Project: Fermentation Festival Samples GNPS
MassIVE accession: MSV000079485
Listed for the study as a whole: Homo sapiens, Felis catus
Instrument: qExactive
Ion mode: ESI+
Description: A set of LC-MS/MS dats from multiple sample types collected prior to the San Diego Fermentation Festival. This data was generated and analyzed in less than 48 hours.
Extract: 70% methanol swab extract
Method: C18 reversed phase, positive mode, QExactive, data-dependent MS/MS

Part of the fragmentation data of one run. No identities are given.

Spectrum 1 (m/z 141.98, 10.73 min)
> 100.0509: 999
> 118.9675: 730
> 113.9640: 191
> 100.0871: 127
> 125.1075: 109
> 100.9569: 89
> 101.0712: 47

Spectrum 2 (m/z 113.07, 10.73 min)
> 113.1075: 999
> 113.0904: 949
> 113.0712: 754
> 113.0598: 172
> 113.0839: 125

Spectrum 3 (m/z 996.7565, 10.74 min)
> 229.0011: 999
> 601.4838: 979
> 325.0762: 671
> 433.2981: 626
> 147.1198: 510
> 409.1712: 490
> 281.1042: 464
> 267.0898: 402
> 293.1418: 392
> 209.0475: 386
> 339.0924: 350
> 254.9615: 324
> 214.9857: 260
> 213.0061: 255
> 297.1000: 249
> 283.0838: 247
> 197.0114: 244
> 254.9983: 231
> 379.2509: 229
> 247.0112: 224
> 240.9836: 186
> 268.9788: 167
> 411.1862: 160
> 341.0704: 144
> 423.1891: 113
> 339.0568: 85
> 327.0917: 84
> 547.4359: 84
> 133.1043: 83
> 299.0797: 81
> 493.2614: 77
> 341.1088: 72
> 129.1094: 70
> 232.9964: 68
> 217.1984: 67
> 256.9795: 63

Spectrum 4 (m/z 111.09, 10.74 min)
> 111.0918: 999
> 110.0715: 53
> 111.0679: 24
> 111.0554: 11
> 111.0440: 10

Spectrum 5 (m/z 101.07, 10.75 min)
> 101.0713: 999
> 101.0348: 615
> 101.1076: 209
> 101.0792: 166

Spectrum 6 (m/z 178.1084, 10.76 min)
> 178.1085: 999
> 137.0822: 903
> 136.0868: 751
> 110.0716: 460
> 161.0814: 214
> 112.0873: 69
> 120.0559: 48
> 151.0971: 46
> 154.0970: 43
> 138.0891: 41
> 151.0859: 36

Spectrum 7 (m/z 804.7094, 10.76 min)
> 229.0010: 999
> 769.6727: 920
> 214.9854: 312
> 213.0062: 308
> 247.0113: 199
> 232.9959: 152
> 435.2773: 143
> 197.0113: 135
> 281.1053: 102
> 230.9805: 98
> 267.0902: 91
> 198.9910: 83
> 283.0845: 83
> 248.9915: 62
> 449.2930: 62

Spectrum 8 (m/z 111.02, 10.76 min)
> 111.0918: 999
> 110.0715: 48
> 111.0677: 22
> 111.0555: 14

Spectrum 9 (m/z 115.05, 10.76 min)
> 115.0947: 999
> 115.0502: 372
> 115.0755: 167
> 115.0870: 165
> 115.1232: 102

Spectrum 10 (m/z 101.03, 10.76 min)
> 101.0713: 999
> 101.0349: 592
> 101.1076: 255
> 101.0792: 139

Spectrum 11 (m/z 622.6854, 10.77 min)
> 282.3151: 999
> 254.2838: 906
> 492.5496: 775
> 510.5602: 288
> 494.5649: 197
> 296.3308: 111
> 268.2998: 75
> 464.5184: 62
> 240.2678: 51
> 520.5831: 42

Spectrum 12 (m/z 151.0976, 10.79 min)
> 151.0977: 999
> 111.0793: 659
> 110.0715: 441
> 124.0869: 146
> 134.0713: 103
> 109.0762: 73
> 107.0858: 39

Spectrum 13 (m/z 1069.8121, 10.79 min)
> 229.0012: 999
> 433.2977: 831
> 434.2979: 494
> 602.4868: 463
> 325.0766: 419
> 601.4863: 371
> 147.1197: 366
> 213.0064: 348
> 267.0894: 239
> 281.1053: 237
> 283.0847: 235
> 409.1721: 226
> 230.0017: 217
> 247.0118: 215
> 297.1002: 142
> 254.9986: 133
> 232.9969: 129
> 214.9859: 124
> 410.1732: 120
> 299.0807: 111
> 341.1072: 104
> 339.0922: 100
> 197.0124: 99
> 240.9836: 92
> 326.0792: 78
> 171.0141: 78
> 423.1845: 77
> 282.1057: 72
> 327.0896: 71
> 254.9638: 68
> 738.5589: 64
> 347.6921: 62
> 202.1411: 57

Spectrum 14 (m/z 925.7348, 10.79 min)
> 254.9987: 999
> 268.9781: 878
> 339.0928: 717
> 270.9942: 494
> 254.9625: 399
> 341.1077: 243
> 289.0052: 202
> 355.0871: 197
> 256.9773: 171
> 507.2788: 169
> 257.0154: 168
> 274.9888: 85
> 272.9740: 76
> 509.2980: 68
> 240.9475: 54
> 229.0039: 52
> 378.9262: 52
> 273.0076: 52
> 209.0461: 51
> 425.2065: 51
> 258.9560: 46
> 147.1199: 43
> 160.0783: 40

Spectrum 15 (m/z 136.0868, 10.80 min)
> 136.0868: 999
> 109.0763: 267
> 119.0604: 64
> 107.0607: 18
> 121.0643: 15
> 109.0111: 14
> 108.0556: 11

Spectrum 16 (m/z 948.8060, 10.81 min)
> 229.0011: 999
> 769.6719: 685
> 601.4852: 634
> 214.9858: 302
> 213.0064: 272
> 325.0773: 206
> 247.0118: 197
> 281.1051: 190
> 254.9626: 179
> 254.9982: 172
> 240.9834: 148
> 232.9955: 137
> 197.0110: 131
> 435.2770: 127
> 339.0928: 122
> 283.0845: 120
> 267.0896: 118
> 297.0998: 115
> 268.9778: 109
> 256.9783: 98
> 493.2651: 96
> 449.2905: 77
> 270.9952: 76
> 248.9913: 65
> 577.3568: 63
> 299.0789: 62
> 274.9885: 56
> 198.9908: 52
> 327.0926: 42
> 507.2818: 40

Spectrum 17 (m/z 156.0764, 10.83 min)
> 110.0715: 999
> 139.0740: 277
> 114.0661: 127
> 156.0793: 114

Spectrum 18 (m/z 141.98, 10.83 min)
> 100.0509: 999
> 118.9675: 709
> 113.9639: 151
> 100.0872: 100
> 125.1071: 100
> 100.9569: 89
> 112.0872: 57
> 101.0712: 50

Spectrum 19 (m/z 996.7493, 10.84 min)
> 229.0009: 999
> 601.4846: 967
> 433.2986: 760
> 325.0773: 631
> 147.1195: 538
> 339.0937: 499
> 293.1406: 453
> 409.1698: 417
> 209.0478: 397
> 254.9625: 370
> 214.9860: 348
> 281.1059: 336
> 267.0895: 331
> 254.9990: 309
> 213.0060: 290
> 379.2498: 277
> 283.0838: 258
> 247.0120: 233
> 197.0116: 215
> 297.0998: 210
> 423.1842: 206
> 256.9786: 203
> 268.9779: 193
> 240.9831: 183
> 299.0800: 181
> 105.0734: 104
> 411.1869: 100
> 493.2608: 91
> 133.1041: 85
> 339.0576: 82
> 577.3567: 82
> 341.1082: 82
> 270.9923: 76
> 325.0432: 71
> 425.2050: 67
> 341.0723: 67

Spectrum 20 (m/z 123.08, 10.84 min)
> 123.0794: 999
> 123.0918: 869
> 123.0668: 129
> 123.1168: 47
> 123.0561: 27

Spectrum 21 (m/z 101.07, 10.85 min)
> 101.0713: 999
> 101.0349: 716
> 101.1076: 287
> 101.0792: 132

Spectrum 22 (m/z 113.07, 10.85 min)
> 113.1075: 999
> 113.0905: 919
> 113.0713: 735
> 113.0599: 125
> 113.0840: 121

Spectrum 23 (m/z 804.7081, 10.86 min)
> 229.0011: 999
> 769.6726: 925
> 214.9859: 320
> 213.0063: 304
> 247.0119: 210
> 197.0106: 182
> 232.9958: 147
> 267.0898: 126
> 435.2764: 124
> 198.9902: 95
> 281.1051: 76
> 230.9802: 45

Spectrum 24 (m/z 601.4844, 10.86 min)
> 229.0013: 999
> 214.9858: 342
> 213.0063: 296
> 247.0112: 223
> 197.0114: 174
> 232.9964: 132
> 267.0898: 128
> 601.4767: 96
> 283.0843: 95
> 230.9809: 94
> 198.9908: 91
> 281.1049: 75
> 248.9907: 64

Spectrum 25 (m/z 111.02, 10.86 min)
> 111.0919: 999
> 110.0715: 44
> 111.0677: 28
> 111.0554: 14

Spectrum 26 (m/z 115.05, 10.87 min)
> 115.0950: 999
> 115.0503: 425
> 115.0870: 196
> 115.0754: 163
> 115.1230: 64

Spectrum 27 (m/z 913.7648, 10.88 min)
> 254.9624: 999
> 240.9832: 707
> 254.9984: 665
> 325.0767: 541
> 268.9781: 425
> 256.9778: 416
> 270.9937: 282
> 339.0915: 270
> 274.9879: 209
> 272.9730: 157
> 493.2648: 144
> 258.9934: 136
> 327.0931: 128
> 577.3587: 64
> 507.2809: 63
> 339.0548: 50
> 289.0049: 50
> 341.0721: 50
> 257.0159: 49
> 341.1084: 46
> 355.0868: 41

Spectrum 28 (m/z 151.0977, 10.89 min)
> 151.0977: 999
> 111.0793: 745
> 110.0716: 444
> 124.0870: 139
> 134.0712: 115
> 109.0764: 66
> 107.0860: 51

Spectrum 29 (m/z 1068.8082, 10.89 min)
> 433.2979: 999
> 229.0011: 938
> 601.4874: 932
> 325.0780: 499
> 281.1051: 426
> 147.1196: 376
> 409.1713: 336
> 247.0114: 268
> 213.0059: 242
> 283.0835: 220
> 267.0888: 210
> 214.9857: 187
> 339.0926: 183
> 254.9620: 182
> 232.9957: 148
> 197.0118: 105
> 297.1005: 97
> 240.9827: 94
> 341.1069: 85
> 327.0910: 83
> 299.0817: 80
> 493.2635: 79
> 495.2807: 76
> 268.9773: 76
> 411.1892: 74
> 254.9994: 70
> 270.9918: 69
> 341.0685: 66
> 577.3613: 62
> 307.2097: 57
> 351.1862: 56
> 447.3457: 56
> 777.7706: 56
> 876.6700: 54
> 286.0797: 44
> 223.8159: 41

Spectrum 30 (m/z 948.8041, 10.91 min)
> 229.0011: 999
> 769.6725: 689
> 601.4853: 633
> 213.0064: 335
> 214.9852: 291
> 247.0118: 222
> 325.0768: 222
> 254.9628: 210
> 281.1053: 193
> 254.9982: 183
> 267.0891: 177
> 435.2771: 166
> 283.0835: 141
> 232.9962: 140
> 197.0118: 134
> 240.9832: 132
> 268.9774: 108
> 339.0918: 99
> 256.9777: 95
> 299.0787: 91
> 297.1003: 89
> 493.2648: 88
> 230.9806: 65
> 270.9940: 65
> 577.3566: 60
> 198.9901: 58
> 449.2915: 56
> 327.0921: 53
> 274.9893: 50
> 409.1720: 49

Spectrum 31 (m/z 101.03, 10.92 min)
> 101.0713: 999
> 101.0349: 647
> 101.1078: 255
> 101.0792: 130

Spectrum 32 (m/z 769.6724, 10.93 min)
> 229.0012: 999
> 214.9855: 365
> 213.0063: 320
> 247.0115: 200
> 232.9959: 158
> 197.0114: 142
> 769.6713: 123
> 198.9908: 98
> 230.9807: 84
> 248.9904: 60
> 267.0896: 57
> 435.2795: 49
> 281.1051: 43

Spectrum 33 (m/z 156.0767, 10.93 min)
> 110.0715: 999
> 139.0740: 218
> 114.0664: 211

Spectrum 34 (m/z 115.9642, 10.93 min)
> 116.1435: 999
> 116.1070: 326
> 115.9643: 167

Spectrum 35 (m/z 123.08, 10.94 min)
> 123.0795: 999
> 123.0917: 678
> 123.1169: 102

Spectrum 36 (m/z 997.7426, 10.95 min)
> 229.0011: 999
> 602.4872: 542
> 147.1198: 541
> 325.0756: 414
> 267.0892: 388
> 601.4821: 386
> 433.2987: 352
> 434.2990: 346
> 254.9980: 310
> 409.1693: 300
> 281.1050: 296
> 213.0058: 279
> 293.1421: 277
> 214.9858: 273
> 247.0118: 257
> 339.0918: 250
> 379.2508: 248
> 230.0015: 238
> 209.0476: 232
> 254.9629: 218
> 410.1726: 208
> 340.0943: 201
> 283.0850: 196
> 294.1406: 168
> 493.2665: 110
> 299.0800: 109
> 268.9777: 102
> 326.0766: 94
> 297.0996: 90
> 232.9948: 88
> 210.0477: 83
> 411.1859: 81
> 197.0109: 80
> 282.1083: 79
> 240.9844: 79
> 380.2532: 75

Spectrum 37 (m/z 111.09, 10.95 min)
> 111.0919: 999
> 102.9566: 11

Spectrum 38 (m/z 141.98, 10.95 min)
> 100.0509: 999
> 118.9674: 820
> 113.9638: 251
> 100.9569: 126
> 100.0874: 92
> 125.1072: 82
> 131.9743: 54
> 112.0874: 49
> 111.0920: 46

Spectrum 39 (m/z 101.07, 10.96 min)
> 101.0713: 999
> 101.0349: 582
> 101.1078: 251

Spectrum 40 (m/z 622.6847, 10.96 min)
> 282.3150: 999
> 254.2837: 939
> 492.5498: 786
> 510.5604: 315
> 494.5652: 233
> 296.3304: 120
> 464.5207: 73
> 268.2997: 70
